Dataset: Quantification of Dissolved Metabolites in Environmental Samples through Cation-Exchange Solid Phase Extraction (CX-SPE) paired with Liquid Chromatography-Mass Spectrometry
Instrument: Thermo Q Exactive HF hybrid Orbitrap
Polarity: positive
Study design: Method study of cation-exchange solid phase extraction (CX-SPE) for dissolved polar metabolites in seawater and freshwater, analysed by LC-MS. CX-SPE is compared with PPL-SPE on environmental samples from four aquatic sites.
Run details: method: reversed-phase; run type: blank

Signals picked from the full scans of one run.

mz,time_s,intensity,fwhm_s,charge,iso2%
211.989,46,8.0e4,3,-,-
182.947,46,7.7e4,2,-,-
146.032,46,7.7e4,8,-,-
209.981,46,6.8e4,7,-,-
155.070,46,6.7e4,4,-,-
169.086,46,6.4e4,5,-,-
274.090,46,6.2e4,3,-,-
106.948,46,5.8e4,2,-,-
209.994,46,5.4e4,2,-,-
183.102,46,5.1e4,3,-,-
193.029,47,2.9e5,3,-,-
156.984,47,2.3e5,3,-,-
247.944,47,2.0e5,3,-,-
142.034,47,1.7e5,2,-,-
208.955,47,1.7e5,3,-,-
255.944,47,1.6e5,2,-,-
348.069,47,1.5e5,5,-,-
159.055,47,1.4e5,13,-,-
138.034,47,1.4e5,4,-,-
292.080,47,1.3e5,4,-,-
165.034,47,1.3e5,3,-,-
225.996,47,1.3e5,12,-,-
179.013,47,1.3e5,7,-,-
104.968,47,1.3e5,3,-,-
149.030,47,1.3e5,2,-,-
268.986,47,1.1e5,4,-,-
167.999,47,9.9e4,7,-,-
162.051,47,9.2e4,3,-,-
203.976,47,9.0e4,4,-,-
133.968,47,8.9e4,3,-,-
133.065,47,8.5e4,9,-,-
121.021,47,8.1e4,5,-,-
205.972,47,8.1e4,4,-,-
132.012,47,8.0e4,5,-,-
210.951,47,7.9e4,12,-,-
197.040,47,6.2e4,4,-,-
228.232,47,5.3e4,2,-,-
151.938,47,5.2e4,4,-,-
171.055,47,2.6e5,12,-,-
147.034,47,2.3e5,4,-,-
110.522,47,1.8e5,5,-,-
112.076,47,1.7e5,25,-,-
207.045,47,1.6e5,5,-,-
343.091,47,1.4e5,5,-,-
163.002,47,1.2e5,4,-,-
205.029,47,1.2e5,3,-,-
124.041,47,1.2e5,8,-,-
130.526,47,1.1e5,5,-,-
247.013,47,1.0e5,6,-,-
99.014,47,9.6e4,4,-,-
269.125,47,9.4e4,8,-,-
382.998,47,9.2e4,3,-,-
200.050,47,7.7e4,5,-,-
195.027,47,7.2e4,4,-,-
223.039,47,6.9e4,3,-,-
179.050,47,6.8e4,4,-,-
174.149,47,6.0e4,2,-,-
311.944,47,5.9e4,2,-,-
175.535,47,4.9e4,2,-,-
156.138,47,4.8e4,5,-,-
131.011,47,2.8e5,12,-,-
162.034,47,1.8e5,3,-,-
126.972,47,1.6e5,7,-,-
149.940,47,1.6e5,22,-,-
279.030,47,1.3e5,6,-,-
186.034,47,1.3e5,6,-,-
115.958,47,1.1e5,3,-,-
184.043,47,1.0e5,27,-,-
161.012,47,1.0e5,2,-,-
143.070,47,9.5e4,18,-,-
174.985,47,8.8e4,4,-,-
253.973,47,7.8e4,10,-,-
302.064,47,7.5e4,11,-,-
138.055,47,6.7e4,4,-,-
121.966,47,6.5e4,3,-,-
240.991,47,6.3e4,3,-,-
119.090,47,5.5e4,7,-,-
190.065,47,5.2e4,2,-,-
222.544,48,2.3e5,4,-,-
111.969,48,2.0e5,60,-,-
112.062,48,1.1e5,2,-,-
158.981,48,7.8e4,5,-,-
97.969,48,7.2e4,8,-,-
296.971,48,6.6e4,2,-,-
165.091,48,4.6e4,6,-,-
141.091,48,1.6e5,13,-,-
171.102,48,6.0e4,2,-,-
109.102,48,1.5e5,23,-,-
102.533,48,1.0e5,7,-,-
122.097,48,8.0e4,10,-,-
109.017,48,7.9e4,12,-,-
114.039,48,6.1e4,7,-,-
180.045,48,5.9e4,2,-,-
191.023,49,9.5e4,21,-,-
183.989,49,6.9e4,4,-,-
125.038,49,9.4e4,4,-,-
156.966,49,7.2e4,7,-,-
354.033,49,7.0e4,6,-,-
96.961,49,5.9e4,7,-,-
97.040,49,5.7e4,10,-,-
105.034,49,4.9e4,5,-,-
95.086,49,1.6e5,23,-,-
202.029,49,1.3e5,3,-,-
176.030,49,1.3e5,4,-,-
139.982,49,9.6e4,7,-,-
101.080,49,5.2e4,6,-,-
365.035,50,1.6e5,3,-,-
417.027,50,1.3e5,4,-,-
113.108,50,8.4e4,3,-,-
136.062,50,8.1e4,4,-,-
291.990,50,6.7e4,4,-,-
413.035,50,2.2e5,4,-,-
139.073,50,1.9e5,3,-,-
173.092,50,1.1e5,3,-,-
217.020,50,1.0e5,5,-,-
302.546,50,7.7e4,5,-,-
130.050,50,6.4e4,3,-,-
178.018,50,3.9e4,2,-,-
99.081,50,2.2e5,14,-,-
192.160,50,1.2e5,3,-,-
230.037,50,1.1e5,3,-,-
124.040,50,1.1e5,7,-,-
224.128,50,9.9e4,2,-,-
219.527,50,8.8e4,4,-,-
159.000,50,7.1e4,4,-,-
257.545,50,6.1e4,3,-,-
229.043,50,5.9e4,3,-,-
281.019,50,5.5e4,2,-,-
236.533,50,4.3e4,2,-,-
423.019,50,2.6e5,5,1,-
157.083,50,1.7e5,4,-,-
282.016,50,6.3e4,3,-,-
256.000,50,5.5e4,4,-,-
415.031,51,2.7e5,4,1,-
232.527,51,2.5e5,3,-,-
395.025,51,1.9e5,4,-,-
525.896,51,1.9e5,4,1,-
443.026,51,1.2e5,5,-,-
224.504,51,1.0e5,5,-,-
705.104,51,1.0e5,4,-,-
372.029,51,8.7e4,3,-,-
252.046,51,7.1e4,6,-,-
317.998,51,6.3e4,3,-,-
607.949,51,6.1e4,3,-,-
273.979,51,4.6e4,3,-,-
156.024,51,4.5e4,2,-,-
560.924,51,4.3e4,4,-,-
432.030,51,2.5e5,4,-,-
397.020,51,1.6e5,4,-,-
260.505,51,1.1e5,6,-,-
437.008,51,8.3e4,5,-,-
248.513,51,7.5e4,5,-,-
323.060,51,6.9e4,4,-,-
276.971,51,6.5e4,5,-,-
262.050,51,4.9e4,5,-,-
235.170,51,4.5e4,4,-,-
496.988,51,4.4e4,2,-,-
566.923,51,1.7e5,4,1,-
226.025,51,1.0e5,6,-,-
261.503,51,9.2e4,5,-,-
582.939,51,7.8e4,4,-,-
577.934,51,6.0e4,4,-,-
409.013,51,5.7e4,5,-,-
559.923,52,1.6e5,5,-,-
117.111,52,9.4e4,3,-,-
249.937,52,6.9e4,3,-,-
543.907,52,2.7e5,5,1,16
602.944,52,1.0e5,5,-,-
107.071,52,7.6e4,8,-,-
114.967,52,5.1e4,5,-,-
98.985,52,4.9e4,5,-,-
391.003,52,4.3e4,4,-,-
98.072,52,3.8e4,3,-,-
131.082,52,9.3e4,10,-,-
223.064,52,4.3e4,3,-,-
163.056,53,1.8e5,3,-,-
164.062,53,6.1e4,2,-,-
181.122,53,4.3e4,3,-,-
205.010,53,8.1e4,5,-,-
298.042,53,7.3e4,4,-,-
124.097,53,6.7e4,6,-,-
146.118,53,6.7e4,3,-,-
130.017,53,6.5e4,7,-,-
186.981,53,4.6e4,3,-,-
565.912,53,2.8e5,2,1,-
563.917,53,1.2e5,5,-,-
183.988,53,5.5e4,2,-,-
163.075,53,4.8e4,4,-,-
294.075,53,4.1e4,3,-,-
168.096,54,2.2e5,2,-,-
547.901,54,1.9e5,2,-,-
180.087,54,1.5e5,3,-,-
316.053,54,1.1e5,20,-,-
217.535,54,5.2e4,5,-,-
134.987,54,2.8e5,4,-,-
152.068,54,2.2e5,1,-,-
170.078,54,2.0e5,1,-,-
99.004,54,1.8e5,2,-,-
182.015,54,1.3e5,5,-,-
159.011,54,1.1e5,120,-,-
